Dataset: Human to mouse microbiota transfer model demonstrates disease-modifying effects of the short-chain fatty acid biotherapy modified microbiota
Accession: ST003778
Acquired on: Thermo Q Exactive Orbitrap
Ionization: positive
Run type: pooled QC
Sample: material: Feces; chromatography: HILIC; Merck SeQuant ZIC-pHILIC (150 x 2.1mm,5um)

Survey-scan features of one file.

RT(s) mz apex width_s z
827 186.125 1.8e5 27 -
828 789.620 6.1e5 27 -
828 273.151 5.3e5 12 -
828 212.056 4.8e5 19 -
828 170.082 4.5e5 21 -
828 730.060 3.9e5 22 -
828 312.129 3.5e5 12 -
828 223.146 3.2e5 8 -
828 546.029 2.8e5 16 -
828 439.213 2.5e5 18 -
828 169.048 1.9e5 7 -
829 212.074 9.5e5 19 -
829 310.076 8.5e5 22 -
829 813.685 7.2e5 26 -
829 332.092 5.5e5 27 -
829 786.601 5.1e5 33 -
829 88.076 3.7e5 25 -
829 545.295 3.6e5 13 -
829 231.117 3.6e5 12 -
829 750.071 3.3e5 17 2
829 193.143 2.1e5 30 -
829 246.133 1.7e5 15 -
829 90.091 1.6e5 20 -
830 212.129 1.3e6 23 -
830 193.095 8.6e5 22 -
830 212.068 7.8e5 14 -
830 215.095 5.5e5 29 -
830 255.096 3.0e5 11 -
830 188.129 2.9e5 6 -
830 376.227 2.9e5 15 -
830 86.060 2.0e5 13 -
830 407.137 1.6e5 9 -
831 222.645 7.6e5 12 -
831 792.062 5.3e5 19 -
831 266.143 5.1e5 14 -
831 782.568 3.1e5 29 -
831 161.097 3.0e5 14 -
831 166.051 3.0e5 21 -
831 291.119 2.4e5 17 -
831 343.171 1.5e5 8 -
